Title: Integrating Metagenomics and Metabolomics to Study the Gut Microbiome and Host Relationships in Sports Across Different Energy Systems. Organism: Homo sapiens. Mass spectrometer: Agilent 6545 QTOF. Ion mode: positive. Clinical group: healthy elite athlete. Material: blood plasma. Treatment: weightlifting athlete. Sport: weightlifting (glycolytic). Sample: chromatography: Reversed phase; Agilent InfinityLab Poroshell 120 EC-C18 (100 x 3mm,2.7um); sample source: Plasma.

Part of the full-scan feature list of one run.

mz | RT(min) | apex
445.121 | 17.88 | 3.4e3
614.537 | 17.88 | 3.1e3
773.654 | 17.88 | 3.0e3
928.481 | 17.88 | 2.2e3
846.638 | 17.88 | 2.1e3
825.616 | 17.88 | 1.8e3
702.214 | 17.89 | 6.3e3
888.519 | 17.89 | 5.8e3
133.086 | 17.89 | 4.6e3
86.941 | 17.89 | 3.2e3
233.174 | 17.89 | 2.3e3
371.102 | 17.89 | 2.1e3
719.539 | 17.89 | 1.8e3
742.724 | 17.89 | 1.6e3
84.946 | 17.91 | 6.5e3
755.604 | 17.91 | 3.3e3
705.211 | 17.91 | 3.1e3
707.542 | 17.91 | 2.5e3
485.359 | 17.91 | 2.4e3
101.958 | 17.91 | 2.2e3
722.588 | 17.91 | 1.9e3
1032.428 | 17.91 | 1.9e3
886.506 | 17.93 | 7.4e3
59.049 | 17.93 | 5.5e3
87.936 | 17.93 | 5.4e3
653.428 | 17.93 | 3.2e3
801.543 | 17.93 | 2.5e3
813.041 | 17.93 | 2.5e3
1034.429 | 17.93 | 2.4e3
655.427 | 17.93 | 1.6e3
862.503 | 17.94 | 6.7e3
118.967 | 17.94 | 5.9e3
800.036 | 17.94 | 4.0e3
149.876 | 17.94 | 2.9e3
899.493 | 17.94 | 2.8e3
151.871 | 17.94 | 2.4e3
734.613 | 17.94 | 2.3e3
823.637 | 17.94 | 2.3e3
812.036 | 17.94 | 2.3e3
874.509 | 17.94 | 2.3e3
1010.427 | 17.94 | 2.2e3
769.671 | 17.94 | 2.1e3
860.551 | 17.94 | 2.0e3
419.317 | 17.94 | 1.9e3
704.629 | 17.94 | 1.9e3
706.540 | 17.96 | 5.8e3
252.858 | 17.96 | 4.8e3
502.331 | 17.96 | 3.5e3
743.633 | 17.96 | 2.3e3
724.523 | 17.96 | 2.2e3
192.858 | 17.96 | 2.1e3
629.380 | 17.96 | 1.8e3
108.943 | 17.96 | 1.5e3
861.501 | 17.98 | 5.8e3
102.955 | 17.98 | 4.0e3
177.113 | 17.98 | 2.8e3
920.462 | 17.98 | 2.6e3
90.934 | 17.98 | 2.5e3
91.940 | 17.98 | 2.4e3
744.693 | 17.98 | 2.2e3
1008.427 | 17.98 | 2.1e3
585.374 | 17.98 | 1.9e3
148.868 | 17.98 | 1.8e3
878.495 | 17.98 | 1.7e3
250.863 | 17.99 | 6.6e3
59.931 | 17.99 | 6.0e3
337.168 | 17.99 | 3.7e3
479.334 | 17.99 | 3.2e3
75.962 | 17.99 | 2.4e3
811.033 | 17.99 | 2.4e3
79.938 | 17.99 | 2.3e3
595.494 | 17.99 | 2.2e3
802.048 | 17.99 | 2.0e3
166.878 | 17.99 | 1.7e3
526.329 | 17.99 | 1.7e3
597.509 | 17.99 | 1.6e3
952.482 | 17.99 | 1.5e3
504.346 | 18.01 | 2.4e3
865.498 | 18.01 | 2.2e3
100.976 | 18.01 | 2.0e3
599.505 | 18.01 | 2.0e3
324.792 | 18.01 | 1.8e3
361.167 | 18.01 | 1.7e3
117.959 | 18.01 | 1.7e3
799.029 | 18.02 | 2.5e3
100.967 | 18.02 | 2.4e3
339.183 | 18.02 | 2.0e3
575.504 | 18.02 | 2.0e3
279.232 | 18.02 | 1.9e3
823.544 | 18.02 | 1.9e3
339.165 | 18.02 | 1.9e3
851.507 | 18.02 | 1.6e3
901.500 | 18.02 | 1.6e3
586.452 | 18.02 | 1.5e3
834.654 | 18.02 | 1.4e3
115.964 | 18.04 | 2.7e3
922.466 | 18.04 | 1.6e3
869.503 | 18.04 | 1.3e3
114.956 | 18.06 | 2.3e3
867.507 | 18.06 | 1.9e3
116.983 | 18.06 | 1.6e3
185.078 | 18.06 | 1.5e3
752.559 | 18.07 | 2.0e3
850.548 | 18.07 | 2.0e3
823.518 | 18.07 | 1.6e3
878.477 | 18.07 | 1.5e3
93.956 | 18.09 | 2.8e3
506.361 | 18.09 | 2.7e3
859.500 | 18.09 | 2.6e3
840.486 | 18.09 | 2.4e3
841.492 | 18.09 | 2.2e3
227.201 | 18.09 | 2.1e3
279.094 | 18.09 | 1.8e3
923.493 | 18.09 | 1.8e3
215.889 | 18.09 | 1.8e3
715.577 | 18.09 | 1.7e3
105.070 | 18.09 | 1.7e3
139.988 | 18.09 | 1.6e3
768.710 | 18.09 | 1.3e3
674.507 | 18.09 | 1.2e3
62.929 | 18.11 | 2.3e3
866.500 | 18.11 | 2.2e3
135.117 | 18.11 | 2.1e3
826.543 | 18.11 | 2.1e3
121.029 | 18.11 | 1.8e3
852.547 | 18.11 | 1.2e3
107.049 | 18.12 | 3.6e3
74.938 | 18.12 | 3.3e3
520.439 | 18.12 | 1.3e3
571.430 | 18.14 | 4.2e3
661.529 | 18.14 | 2.2e3
82.938 | 18.14 | 1.7e3
107.085 | 18.14 | 1.4e3
719.574 | 18.14 | 1.3e3
596.494 | 18.14 | 1.2e3
76.944 | 18.16 | 2.6e3
102.092 | 18.16 | 1.8e3
73.930 | 18.16 | 1.8e3
546.400 | 18.16 | 1.3e3
114.948 | 18.17 | 2.2e3
132.102 | 18.17 | 1.5e3
716.578 | 18.17 | 1.4e3
617.475 | 18.19 | 1.9e3
119.088 | 18.19 | 1.7e3
419.316 | 18.19 | 1.2e3
224.128 | 18.21 | 3.7e3
571.931 | 18.21 | 3.6e3
101.940 | 18.21 | 2.3e3
575.468 | 18.21 | 1.8e3
852.474 | 18.21 | 1.8e3
133.101 | 18.21 | 1.6e3
133.930 | 18.21 | 1.4e3
121.101 | 18.21 | 1.3e3
111.117 | 18.21 | 1.2e3
281.248 | 18.22 | 5.4e3
80.940 | 18.22 | 4.1e3
98.951 | 18.22 | 2.6e3
857.494 | 18.22 | 1.3e3
150.113 | 18.22 | 1.3e3
754.566 | 18.22 | 1.3e3
96.938 | 18.24 | 3.9e3
284.295 | 18.24 | 2.5e3
263.237 | 18.24 | 1.8e3
299.258 | 18.24 | 1.7e3
92.948 | 18.24 | 1.5e3
724.524 | 18.24 | 1.5e3
572.432 | 18.24 | 1.5e3
253.253 | 18.24 | 1.3e3
319.195 | 18.24 | 1.3e3
122.054 | 18.24 | 1.3e3
135.044 | 18.26 | 4.1e3
84.938 | 18.26 | 3.5e3
141.114 | 18.26 | 1.3e3
95.952 | 18.26 | 1.3e3
140.951 | 18.27 | 2.7e3
137.964 | 18.27 | 2.0e3
156.890 | 18.27 | 1.9e3
861.508 | 18.27 | 1.3e3
92.904 | 18.27 | 1.2e3
184.885 | 18.31 | 2.1e3
99.935 | 18.31 | 1.8e3
75.936 | 18.31 | 1.7e3
768.634 | 18.31 | 1.4e3
279.093 | 18.31 | 1.1e3
83.930 | 18.32 | 2.5e3
885.446 | 18.32 | 1.2e3
67.935 | 18.34 | 2.6e3
104.107 | 18.34 | 1.1e3
99.925 | 18.35 | 3.4e3
907.435 | 18.35 | 1.8e3
885.436 | 18.35 | 1.7e3
883.435 | 18.35 | 1.5e3
810.639 | 18.35 | 1.2e3
85.963 | 18.37 | 1.2e3
117.935 | 18.39 | 5.2e3
102.947 | 18.39 | 2.8e3
909.439 | 18.40 | 1.3e3
841.492 | 18.40 | 1.3e3
346.010 | 18.42 | 2.8e3
302.020 | 18.44 | 6.6e3
